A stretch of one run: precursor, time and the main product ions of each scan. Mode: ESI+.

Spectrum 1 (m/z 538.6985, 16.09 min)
- m/z = 242.039, int = 100
- m/z = 229.072, int = 79
- m/z = 243.040, int = 59
- m/z = 228.048, int = 54
- m/z = 257.074, int = 44
- m/z = 256.119, int = 21
- m/z = 522.347, int = 17
- m/z = 327.163, int = 12
- m/z = 508.400, int = 10
- m/z = 258.022, int = 10

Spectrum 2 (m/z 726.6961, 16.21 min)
- m/z = 529.318, int = 100
- m/z = 724.681, int = 66
- m/z = 547.307, int = 65
- m/z = 681.354, int = 61
- m/z = 530.348, int = 52
- m/z = 413.298, int = 49
- m/z = 679.397, int = 30
- m/z = 682.334, int = 24
- m/z = 414.392, int = 24
- m/z = 721.119, int = 20

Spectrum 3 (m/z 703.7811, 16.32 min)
- m/z = 569.317, int = 100
- m/z = 419.130, int = 95
- m/z = 570.285, int = 42
- m/z = 263.102, int = 26
- m/z = 420.127, int = 20
- m/z = 699.447, int = 13
- m/z = 284.999, int = 7
- m/z = 357.928, int = 7
- m/z = 699.137, int = 6
- m/z = 571.336, int = 6

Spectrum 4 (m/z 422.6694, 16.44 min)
- m/z = 336.270, int = 100
- m/z = 134.118, int = 48
- m/z = 337.218, int = 48
- m/z = 148.146, int = 17
- m/z = 296.219, int = 14
- m/z = 350.283, int = 11
- m/z = 322.212, int = 10
- m/z = 351.300, int = 9
- m/z = 338.302, int = 8
- m/z = 135.134, int = 5

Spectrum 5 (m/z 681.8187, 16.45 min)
- m/z = 663.370, int = 100
- m/z = 561.263, int = 89
- m/z = 543.322, int = 52
- m/z = 614.221, int = 41
- m/z = 545.259, int = 40
- m/z = 327.123, int = 33
- m/z = 544.288, int = 20
- m/z = 562.180, int = 20
- m/z = 543.072, int = 19
- m/z = 525.285, int = 18

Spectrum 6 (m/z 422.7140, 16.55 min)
- m/z = 336.256, int = 100
- m/z = 337.272, int = 45
- m/z = 134.140, int = 27
- m/z = 148.125, int = 14
- m/z = 350.260, int = 11
- m/z = 322.284, int = 9
- m/z = 351.203, int = 9
- m/z = 338.296, int = 8
- m/z = 296.249, int = 7
- m/z = 135.119, int = 5

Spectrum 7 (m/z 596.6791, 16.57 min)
- m/z = 284.058, int = 100
- m/z = 298.059, int = 86
- m/z = 256.063, int = 60
- m/z = 285.020, int = 27
- m/z = 241.027, int = 23
- m/z = 270.152, int = 22
- m/z = 577.329, int = 18
- m/z = 371.262, int = 13
- m/z = 299.111, int = 12
- m/z = 578.263, int = 11

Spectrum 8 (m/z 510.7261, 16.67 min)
- m/z = 228.035, int = 100
- m/z = 215.032, int = 44
- m/z = 229.007, int = 26
- m/z = 452.305, int = 24
- m/z = 284.116, int = 23
- m/z = 242.054, int = 22
- m/z = 495.281, int = 21
- m/z = 478.402, int = 20
- m/z = 270.066, int = 19
- m/z = 340.193, int = 15

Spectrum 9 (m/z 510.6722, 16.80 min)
- m/z = 228.029, int = 100
- m/z = 283.173, int = 63
- m/z = 215.016, int = 52
- m/z = 284.117, int = 33
- m/z = 495.376, int = 32
- m/z = 270.130, int = 28
- m/z = 327.174, int = 25
- m/z = 452.306, int = 21
- m/z = 191.036, int = 21
- m/z = 478.324, int = 20

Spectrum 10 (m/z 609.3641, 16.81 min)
- m/z = 327.107, int = 100
- m/z = 270.061, int = 65
- m/z = 298.060, int = 51
- m/z = 605.408, int = 42
- m/z = 603.378, int = 19
- m/z = 256.046, int = 17
- m/z = 604.322, int = 16
- m/z = 326.097, int = 15
- m/z = 328.178, int = 14
- m/z = 607.406, int = 13

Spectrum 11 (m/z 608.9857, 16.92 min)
- m/z = 298.074, int = 100
- m/z = 256.059, int = 30
- m/z = 270.102, int = 27
- m/z = 228.012, int = 9
- m/z = 316.097, int = 9
- m/z = 255.121, int = 9
- m/z = 299.065, int = 9
- m/z = 327.105, int = 8
- m/z = 252.044, int = 5
- m/z = 598.428, int = 4

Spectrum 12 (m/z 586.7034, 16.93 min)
- m/z = 530.313, int = 100
- m/z = 474.297, int = 53
- m/z = 531.332, int = 26
- m/z = 475.277, int = 17
- m/z = 532.339, int = 6
- m/z = 476.291, int = 4
- m/z = 530.939, int = 2
- m/z = 558.461, int = 2
- m/z = 568.191, int = 2
- m/z = 570.403, int = 1

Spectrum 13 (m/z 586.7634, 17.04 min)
- m/z = 530.314, int = 100
- m/z = 474.288, int = 50
- m/z = 531.303, int = 29
- m/z = 475.303, int = 17
- m/z = 532.325, int = 7
- m/z = 476.364, int = 5
- m/z = 568.273, int = 4
- m/z = 558.507, int = 3
- m/z = 393.224, int = 2
- m/z = 567.329, int = 2

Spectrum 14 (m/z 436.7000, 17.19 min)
- m/z = 350.268, int = 100
- m/z = 336.258, int = 59
- m/z = 351.273, int = 33
- m/z = 337.259, int = 30
- m/z = 134.148, int = 23
- m/z = 391.164, int = 21
- m/z = 148.119, int = 12
- m/z = 365.249, int = 10
- m/z = 195.057, int = 10
- m/z = 352.229, int = 8

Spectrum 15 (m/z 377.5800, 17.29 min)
- m/z = 293.171, int = 100
- m/z = 251.161, int = 38
- m/z = 253.206, int = 24
- m/z = 294.169, int = 23
- m/z = 283.222, int = 22
- m/z = 307.176, int = 19
- m/z = 297.227, int = 13
- m/z = 252.149, int = 11
- m/z = 183.121, int = 11
- m/z = 269.203, int = 11

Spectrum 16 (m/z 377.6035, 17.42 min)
- m/z = 293.190, int = 100
- m/z = 251.140, int = 35
- m/z = 307.172, int = 27
- m/z = 283.227, int = 27
- m/z = 253.161, int = 24
- m/z = 294.144, int = 15
- m/z = 297.224, int = 11
- m/z = 197.138, int = 11
- m/z = 227.173, int = 10
- m/z = 213.129, int = 9

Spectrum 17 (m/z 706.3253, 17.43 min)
- m/z = 447.281, int = 100
- m/z = 525.834, int = 73
- m/z = 700.106, int = 70
- m/z = 438.294, int = 62
- m/z = 677.476, int = 58
- m/z = 697.344, int = 54
- m/z = 640.367, int = 53
- m/z = 688.419, int = 51
- m/z = 504.292, int = 49
- m/z = 505.252, int = 49

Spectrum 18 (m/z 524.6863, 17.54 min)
- m/z = 228.025, int = 100
- m/z = 215.010, int = 62
- m/z = 229.034, int = 28
- m/z = 466.261, int = 25
- m/z = 509.382, int = 22
- m/z = 284.102, int = 22
- m/z = 354.172, int = 21
- m/z = 242.075, int = 21
- m/z = 270.054, int = 20
- m/z = 410.252, int = 19

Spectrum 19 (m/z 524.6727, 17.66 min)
- m/z = 228.039, int = 100
- m/z = 215.050, int = 84
- m/z = 509.411, int = 35
- m/z = 466.278, int = 31
- m/z = 410.322, int = 28
- m/z = 229.008, int = 26
- m/z = 493.382, int = 25
- m/z = 492.380, int = 24
- m/z = 242.018, int = 23
- m/z = 396.243, int = 22

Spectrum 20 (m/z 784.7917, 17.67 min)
- m/z = 767.106, int = 100
- m/z = 767.472, int = 74
- m/z = 778.956, int = 65
- m/z = 779.517, int = 54
- m/z = 601.491, int = 46
- m/z = 781.711, int = 44
- m/z = 762.147, int = 40
- m/z = 782.094, int = 38
- m/z = 504.389, int = 38
- m/z = 522.404, int = 38

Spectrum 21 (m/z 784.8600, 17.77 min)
- m/z = 766.108, int = 100
- m/z = 779.203, int = 60
- m/z = 504.302, int = 40
- m/z = 763.839, int = 38
- m/z = 502.245, int = 38
- m/z = 524.991, int = 38
- m/z = 761.553, int = 36
- m/z = 698.307, int = 35
- m/z = 767.413, int = 34
- m/z = 727.616, int = 31

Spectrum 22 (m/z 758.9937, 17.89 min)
- m/z = 755.160, int = 100
- m/z = 754.824, int = 73
- m/z = 755.792, int = 30
- m/z = 755.519, int = 21
- m/z = 740.297, int = 10
- m/z = 502.240, int = 9
- m/z = 739.347, int = 8
- m/z = 756.147, int = 8
- m/z = 751.866, int = 5
- m/z = 741.457, int = 5

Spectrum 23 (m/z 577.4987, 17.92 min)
- m/z = 265.222, int = 100
- m/z = 575.336, int = 62
- m/z = 503.551, int = 23
- m/z = 239.252, int = 23
- m/z = 566.220, int = 17
- m/z = 558.457, int = 16
- m/z = 321.296, int = 14
- m/z = 239.933, int = 13
- m/z = 549.293, int = 12
- m/z = 266.163, int = 11

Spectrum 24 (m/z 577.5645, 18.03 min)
- m/z = 265.249, int = 100
- m/z = 575.361, int = 55
- m/z = 559.239, int = 34
- m/z = 266.208, int = 31
- m/z = 556.536, int = 26
- m/z = 239.093, int = 24
- m/z = 247.128, int = 24
- m/z = 239.236, int = 24
- m/z = 313.211, int = 24
- m/z = 321.338, int = 23

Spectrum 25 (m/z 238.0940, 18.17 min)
- m/z = 206.081, int = 100
- m/z = 217.934, int = 15
- m/z = 235.937, int = 12
- m/z = 207.004, int = 7
- m/z = 192.008, int = 6
- m/z = 218.885, int = 6
- m/z = 193.021, int = 4
- m/z = 178.035, int = 4
- m/z = 189.047, int = 3
- m/z = 236.096, int = 3

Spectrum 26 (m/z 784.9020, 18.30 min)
- m/z = 685.436, int = 100
- m/z = 686.603, int = 78
- m/z = 593.867, int = 54
- m/z = 736.551, int = 47
- m/z = 684.477, int = 42
- m/z = 723.237, int = 39
- m/z = 737.494, int = 28
- m/z = 765.423, int = 27
- m/z = 702.366, int = 26
- m/z = 754.927, int = 26

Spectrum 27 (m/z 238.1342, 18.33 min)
- m/z = 206.071, int = 100
- m/z = 235.912, int = 13
- m/z = 218.998, int = 11
- m/z = 213.860, int = 6
- m/z = 192.010, int = 5
- m/z = 217.906, int = 5
- m/z = 174.889, int = 4
- m/z = 217.068, int = 4
- m/z = 177.959, int = 4
- m/z = 183.053, int = 3

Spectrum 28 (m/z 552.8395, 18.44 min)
- m/z = 361.879, int = 100
- m/z = 362.868, int = 27
- m/z = 523.478, int = 19
- m/z = 471.664, int = 17
- m/z = 491.435, int = 17
- m/z = 493.025, int = 16
- m/z = 491.047, int = 12
- m/z = 491.944, int = 12
- m/z = 455.232, int = 11
- m/z = 490.728, int = 11

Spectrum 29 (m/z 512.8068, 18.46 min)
- m/z = 435.257, int = 100
- m/z = 492.652, int = 89
- m/z = 490.859, int = 79
- m/z = 492.054, int = 76
- m/z = 437.198, int = 75
- m/z = 473.061, int = 71
- m/z = 491.309, int = 68
- m/z = 485.703, int = 66
- m/z = 484.667, int = 60
- m/z = 486.751, int = 59

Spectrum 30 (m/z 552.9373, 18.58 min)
- m/z = 361.894, int = 100
- m/z = 523.993, int = 19
- m/z = 491.589, int = 17
- m/z = 492.166, int = 17
- m/z = 362.877, int = 14
- m/z = 492.855, int = 13
- m/z = 523.110, int = 13
- m/z = 494.578, int = 13
- m/z = 472.878, int = 12
- m/z = 491.200, int = 11

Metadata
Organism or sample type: Fungi
Instrument: amaZon X
Preparation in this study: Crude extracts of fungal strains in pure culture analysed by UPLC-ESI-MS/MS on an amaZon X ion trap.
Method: UPLC-ESI-MS/MS, amaZon X
Material: crude extract of pure fungal culture
Setting: root endosphere isolate
Project: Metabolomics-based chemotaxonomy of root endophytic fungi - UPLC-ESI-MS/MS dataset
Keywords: Endophytes, Fungi
Accession: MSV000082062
